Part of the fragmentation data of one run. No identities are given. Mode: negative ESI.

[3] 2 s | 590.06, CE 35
dominant, > 50 % | 522.90	448.82	304.02	531.90	206.98
intermediate, 15–50 % | 522.08	544.81	520.75
minor, ≤ 15 % | 543.70	449.94	305.11	532.96	542.78	531.29	462.54	279.00	496.65	541.79	208.05	519.71	347.92	570.79	370.11	368.00	545.78	506.93	512.43	460.70

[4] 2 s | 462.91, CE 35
dominant, > 50 % | 404.86
intermediate, 15–50 % | 405.84
minor, ≤ 15 % | 404.04	415.87	394.94	372.03	416.87	402.99	218.95	417.86	275.03	221.06	373.27	348.83

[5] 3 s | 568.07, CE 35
dominant, > 50 % | 347.76
intermediate, 15–50 % | 207.02	498.56	304.01	500.69
minor, ≤ 15 % | 520.83	510.93	508.88	522.74	521.77	499.72	348.89	218.78	548.65	519.86	549.65	510.31	484.78	430.58	325.02	322.84	482.69

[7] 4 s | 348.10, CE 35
dominant, > 50 % | 304.02	206.97
intermediate, 15–50 % | 290.88
minor, ≤ 15 % | 305.06	278.92	207.97

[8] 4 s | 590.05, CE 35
dominant, > 50 % | 522.79	448.80	206.90	303.98	531.90
intermediate, 15–50 % | 522.09	543.68	544.77	520.79	542.66	449.96	496.90
minor, ≤ 15 % | 532.89	571.75	541.75	452.68	570.31	462.92	519.86	207.90	453.44	412.44	436.95	499.99	454.80	579.99	572.94	347.00

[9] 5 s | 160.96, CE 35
dominant, > 50 % | 160.87	124.99
intermediate, 15–50 % | 116.04
minor, ≤ 15 % | 133.08	116.94	131.03	73.05	131.97	112.80	119.01	86.06	148.83

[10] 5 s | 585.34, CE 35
dominant, > 50 % | 367.15
intermediate, 15–50 % | 409.15	368.25	539.73
minor, ≤ 15 % | 538.79	516.84	566.50	537.86	410.15	235.11	349.15	217.03	518.79	362.88	448.82	516.08	540.69	380.91	517.75	567.79	422.08	564.90	493.97	494.95	215.07	526.20	548.01

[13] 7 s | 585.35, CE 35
dominant, > 50 % | 367.14
intermediate, 15–50 % | 409.14	368.21
minor, ≤ 15 % | 537.66	538.73	539.75	516.85	517.87	349.09	515.78	235.13	421.19	566.78	215.29	518.86	540.79	565.60	410.16	364.89	526.57	499.72

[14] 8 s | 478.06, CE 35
dominant, > 50 % | 387.99	290.94	431.92	420.77
intermediate, 15–50 % | 408.74	432.87	389.02	409.78
minor, ≤ 15 % | 410.69	430.68	348.87	336.87	354.08	458.77	358.00	292.05	433.78	340.86	288.05	317.06	386.08	304.25	207.04	418.77	273.16	304.99

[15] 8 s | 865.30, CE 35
dominant, > 50 % | 668.07	710.06
intermediate, 15–50 % | 524.79	669.23	506.92
minor, ≤ 15 % | 465.01	817.99	710.95	422.70	818.77	797.95	405.27	625.25	661.08	796.26	763.40	321.63	816.91	844.83	627.03	525.81	625.90	653.77	774.07	727.92	728.93	795.56	551.27

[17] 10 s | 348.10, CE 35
dominant, > 50 % | 303.99	207.03	290.83
minor, ≤ 15 % | 278.78	304.96	302.79	208.10	320.70

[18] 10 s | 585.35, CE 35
dominant, > 50 % | 367.16
intermediate, 15–50 % | 409.20	368.27	516.79
minor, ≤ 15 % | 539.97	518.81	538.96	235.14	538.06	526.89	515.73	517.88	566.57	540.95	342.95	349.22	410.19	565.75	475.71	341.06	350.14	567.66	365.83	496.25	448.96	493.85

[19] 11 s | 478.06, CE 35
dominant, > 50 % | 388.00	290.96	431.99
intermediate, 15–50 % | 420.81	408.75	389.01
minor, ≤ 15 % | 349.05	432.92	292.01	409.83	358.06	336.95	430.77	458.58	304.26	433.89	459.81	410.71	207.10	434.86	386.01	221.01	316.77	288.03	324.68

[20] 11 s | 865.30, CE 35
dominant, > 50 % | 668.04	709.92
intermediate, 15–50 % | 669.15	524.73	465.05	507.02	711.16
minor, ≤ 15 % | 817.92	608.16	625.58	818.76	321.66	727.12	466.04	841.48	728.05	798.54	816.88	507.74	525.64	262.14	845.29	687.76	303.62	422.71	737.83	840.19	734.49

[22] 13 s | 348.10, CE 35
dominant, > 50 % | 206.97	303.98	290.84
minor, ≤ 15 % | 304.97	278.85	302.83	208.09	320.96	280.97

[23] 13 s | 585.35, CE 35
dominant, > 50 % | 367.18
intermediate, 15–50 % | 409.26
minor, ≤ 15 % | 516.92	538.75	368.09	235.20	539.86	517.74	526.79	515.99	217.01	540.80	518.86	410.32	566.73	421.37	567.99	565.76	537.57	364.89	541.85	349.13	399.58	448.44	496.00	524.78	362.84

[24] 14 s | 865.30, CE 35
dominant, > 50 % | 668.00	709.98
intermediate, 15–50 % | 669.04	524.79	507.04	710.99
minor, ≤ 15 % | 422.68	508.08	625.58	322.00	465.24	608.07	819.60	818.63	727.63	817.42	844.81	856.59	525.70	628.05	466.21	840.61	660.66	774.19	605.81	722.97	795.66	837.35

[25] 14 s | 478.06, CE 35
dominant, > 50 % | 387.99	290.96	431.94
intermediate, 15–50 % | 420.83	432.82	408.73	409.93	348.92
minor, ≤ 15 % | 389.03	357.91	430.74	410.86	336.97	292.06	433.91	459.06	304.28	386.14	348.22	434.82	218.93	316.78	341.15	456.09	359.00	241.86	386.99	337.95

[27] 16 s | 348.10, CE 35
dominant, > 50 % | 207.03	304.04	290.81
minor, ≤ 15 % | 278.83	305.03	208.03	302.92	320.83	280.99

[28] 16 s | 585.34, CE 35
dominant, > 50 % | 367.10
intermediate, 15–50 % | 409.17	539.88	368.23
minor, ≤ 15 % | 516.70	235.13	537.78	538.71	517.89	515.55	566.68	567.65	540.83	518.76	349.27	541.83	363.14	344.39

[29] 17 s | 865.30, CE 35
dominant, > 50 % | 668.12	710.04
intermediate, 15–50 % | 669.13	524.84	506.99	817.78	465.05	711.02
minor, ≤ 15 % | 321.75	819.93	727.40	507.95	819.10	525.97	422.75	465.86	729.40	642.02	688.71	726.71	261.81	641.05	607.47	772.89	821.54	675.79	591.90	771.41

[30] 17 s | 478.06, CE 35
dominant, > 50 % | 290.98	387.97	431.92
intermediate, 15–50 % | 420.71	432.92	389.01	408.73	409.71	348.86	430.76	291.94
minor, ≤ 15 % | 410.69	385.93	358.04	336.80	434.09	218.72	287.92	353.98	394.75	350.78	340.76	458.01	304.10	207.01	392.85	419.14	461.07

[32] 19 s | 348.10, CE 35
dominant, > 50 % | 304.03	206.94	290.86
minor, ≤ 15 % | 305.05	278.88	207.98	302.77	320.90	280.94

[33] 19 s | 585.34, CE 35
dominant, > 50 % | 367.13
intermediate, 15–50 % | 368.20	409.12
minor, ≤ 15 % | 516.72	235.15	539.77	518.80	421.33	538.67	410.26	537.65	349.23	515.68	567.71	493.87	526.84	566.78	362.84	341.03	448.58	514.84	236.19	517.79	548.16

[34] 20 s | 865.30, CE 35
dominant, > 50 % | 668.04	709.99
intermediate, 15–50 % | 669.09	506.98	524.78
minor, ≤ 15 % | 465.16	710.99	321.86	818.38	727.87	796.07	507.94	819.33	797.21	771.80	422.87	526.34	817.01	525.64	262.21	608.20	820.25	607.49	841.23	640.71	543.08

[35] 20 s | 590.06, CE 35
dominant, > 50 % | 522.87	448.88
intermediate, 15–50 % | 304.04	531.84	522.01	207.01	542.87	543.76	544.66	520.90	541.87
minor, ≤ 15 % | 449.96	460.80	462.96	520.27	519.50	525.99	570.90	572.79	546.33	533.33	304.80	207.92	279.17	410.62	448.07	516.68	367.03

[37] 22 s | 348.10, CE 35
dominant, > 50 % | 304.06	206.97	290.92
minor, ≤ 15 % | 278.85	305.03	303.15	208.13	300.84	321.00	281.01

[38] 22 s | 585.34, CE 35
dominant, > 50 % | 367.15
intermediate, 15–50 % | 409.21	368.27	539.89
minor, ≤ 15 % | 235.04	516.80	538.77	566.73	515.54	410.24	537.80	349.26	517.74	540.79	565.58	421.11	495.16	518.73	350.16	354.29	472.74	340.84	541.81	364.97	362.63	217.09	528.81

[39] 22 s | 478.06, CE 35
dominant, > 50 % | 387.96	290.99	431.89
intermediate, 15–50 % | 420.89	408.76	432.85	409.86	389.08
minor, ≤ 15 % | 430.77	410.82	348.98	336.89	420.25	386.09	291.99	434.75	358.04	340.79	304.08	433.74	458.76	316.93	418.87	350.77	394.94	318.01	287.96	379.92

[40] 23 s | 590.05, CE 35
dominant, > 50 % | 522.92	448.76
intermediate, 15–50 % | 304.01	544.78	531.99	522.13	206.98	542.60	520.73	533.07	543.76	449.84
minor, ≤ 15 % | 541.75	570.77	519.87	531.27	462.88	547.05	506.67	545.87	367.94	572.79	304.99	571.87	278.93	207.84	367.04	569.93

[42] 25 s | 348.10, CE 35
dominant, > 50 % | 206.97	303.99	290.86
minor, ≤ 15 % | 305.06	278.80	208.10	302.81	320.84

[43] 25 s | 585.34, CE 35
dominant, > 50 % | 367.19
intermediate, 15–50 % | 409.23	368.24
minor, ≤ 15 % | 516.19	539.60	516.86	538.58	421.11	537.65	518.76	517.84	235.16	448.82	540.45	410.29	495.88	566.68	562.24	526.77	349.15	565.76	493.93	350.02	449.92	524.89	503.79

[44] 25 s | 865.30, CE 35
dominant, > 50 % | 668.05	709.92
intermediate, 15–50 % | 524.89	668.99	711.09	506.99	465.19	818.72
minor, ≤ 15 % | 819.50	727.79	321.87	608.28	625.75	466.38	817.69	507.96	796.27	802.86	820.65	845.30	422.77	525.98	643.85	303.94	798.02	774.96	727.16	728.41

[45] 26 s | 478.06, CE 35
dominant, > 50 % | 387.96	291.00	431.90
intermediate, 15–50 % | 420.75	408.81	432.98	409.81	389.11	430.76	410.78	348.86
minor, ≤ 15 % | 358.02	458.54	292.06	304.15	336.96	459.48	461.06	433.79	385.93	418.89	287.93	350.08	449.31	337.66	207.02	434.76	354.35

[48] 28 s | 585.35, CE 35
dominant, > 50 % | 367.17
intermediate, 15–50 % | 409.16	516.82	539.65	368.22
minor, ≤ 15 % | 235.11	515.83	538.65	537.82	410.12	518.71	540.85	517.89	349.13	526.75	565.42	217.03	495.89	365.66	527.94	421.11	566.31	454.93	406.60

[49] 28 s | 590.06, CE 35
dominant, > 50 % | 522.86
intermediate, 15–50 % | 448.81	531.92	304.12	207.10	521.74	520.78
minor, ≤ 15 % | 532.96	542.94	544.79	449.96	543.96	452.78	462.77	528.92	455.09	572.43	305.15	570.98	454.09	349.14	546.67	506.83	278.74	496.99	580.17	569.72	530.71

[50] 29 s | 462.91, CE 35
dominant, > 50 % | 404.82
intermediate, 15–50 % | 405.88
minor, ≤ 15 % | 415.86	395.01	403.94	372.05	416.90	418.03	348.87	218.88	393.82	373.06	275.05	206.96	162.89	418.73	160.87	395.82	370.27	444.88	402.98

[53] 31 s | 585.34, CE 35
dominant, > 50 % | 367.12
intermediate, 15–50 % | 409.19	368.20	516.70
minor, ≤ 15 % | 539.80	538.75	537.83	518.83	235.04	349.20	540.81	517.87	495.78	410.33	566.24	515.94	526.89	448.61	568.11	463.58	566.95	453.77

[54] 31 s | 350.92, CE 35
dominant, > 50 % | 292.82
intermediate, 15–50 % | 290.83	291.98	305.95	209.07
minor, ≤ 15 % | 293.85	304.87	208.08	294.92	206.94	322.93	303.92	306.97	302.87	283.01	174.94	210.15	320.90

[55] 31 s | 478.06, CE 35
dominant, > 50 % | 387.96	290.94	431.92
intermediate, 15–50 % | 420.84	408.69	432.96	389.10	410.75
minor, ≤ 15 % | 348.99	409.64	430.71	336.86	291.98	385.95	433.91	353.98	394.83	448.78	358.07	459.87	287.90	420.21	317.00	434.81	404.97	440.88	458.85	243.92

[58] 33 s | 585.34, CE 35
dominant, > 50 % | 367.15
intermediate, 15–50 % | 409.15	368.19
minor, ≤ 15 % | 516.76	539.64	235.11	537.70	538.65	518.86	349.31	515.68	517.85	448.73	566.34	410.33	526.78	540.90	541.98	495.84	422.10	565.51	336.65	237.83

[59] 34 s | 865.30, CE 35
dominant, > 50 % | 668.14	709.94
intermediate, 15–50 % | 669.14	524.98	507.07	817.66	465.08	818.61
minor, ≤ 15 % | 711.22	727.44	625.67	819.79	608.21	526.19	797.69	466.34	422.99	806.68	405.28	322.14	508.15	841.66	829.47	609.31	794.85	262.19	599.02	782.24

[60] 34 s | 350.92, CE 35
dominant, > 50 % | 292.84
intermediate, 15–50 % | 290.81	291.96	306.00
minor, ≤ 15 % | 209.12	293.92	305.12	294.93	208.12	206.97	303.87	320.95	307.09	322.91

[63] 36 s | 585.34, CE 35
dominant, > 50 % | 367.13
intermediate, 15–50 % | 409.12
minor, ≤ 15 % | 516.77	539.86	368.32	538.81	537.91	515.74	421.06	409.98	235.07	566.64	517.84	518.71	495.87	364.01	540.80	520.71	349.00	454.96	449.93	365.19	541.90	556.46	526.95	217.05	525.93

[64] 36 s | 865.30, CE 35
dominant, > 50 % | 668.07	710.03
intermediate, 15–50 % | 711.11	669.16	507.00	465.24	524.76
minor, ≤ 15 % | 818.73	321.73	796.77	608.11	727.89	466.25	817.30	846.60	422.86	728.85	804.89	525.62	640.37	820.37	834.91	348.73	789.22	772.90	843.61	404.90	323.06

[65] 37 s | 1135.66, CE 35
dominant, > 50 % | 1041.27	631.14	857.21	1081.37
intermediate, 15–50 % | 858.54	1042.32	632.15	1082.62
minor, ≤ 15 % | 925.86	1087.95	452.22	969.80	1078.12	1089.89	927.72	1086.84	518.59	1043.03	1111.36	936.87	1020.23	971.79	1020.96	912.36	545.14	689.36	1100.67	520.74

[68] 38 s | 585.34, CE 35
dominant, > 50 % | 367.20
intermediate, 15–50 % | 409.15	368.14
minor, ≤ 15 % | 539.66	515.66	235.07	517.78	516.75	518.89	538.31	566.70	410.15	540.54	538.97	542.76	537.63	349.06	565.64	526.76	449.01	527.79	364.80	528.76	525.82	407.46	556.55	499.57	421.12

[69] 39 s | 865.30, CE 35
dominant, > 50 % | 668.04	709.91
intermediate, 15–50 % | 669.03	506.94	524.75
minor, ≤ 15 % | 711.02	465.07	817.55	819.22	818.47	321.72	608.32	422.79	847.65	798.01	625.82	802.21	508.05	687.40	845.68	525.84	796.13	833.07

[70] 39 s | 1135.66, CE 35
dominant, > 50 % | 1041.21	857.34
intermediate, 15–50 % | 631.16	858.35	632.27	1081.53
minor, ≤ 15 % | 1042.21	1049.58	1088.01	1087.11	1068.84	921.21	752.69	1104.28	1048.47	1099.81	1082.53	1046.31	466.80	927.91	1088.74	635.93	1028.95

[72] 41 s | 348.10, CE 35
dominant, > 50 % | 304.04	207.00	290.89
minor, ≤ 15 % | 278.98	305.17	303.15	208.09	280.90	320.94

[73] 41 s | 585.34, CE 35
dominant, > 50 % | 367.11
intermediate, 15–50 % | 409.19
minor, ≤ 15 % | 516.66	538.81	368.16	539.88	526.83	235.10	540.84	421.29	567.73	537.64	515.78	517.67	495.94	350.57	566.85	518.71	349.21	542.81	541.81	455.00	475.05	514.98	565.95	447.54	409.90	422.09

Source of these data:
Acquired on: Thermo Scientific LTQ FT
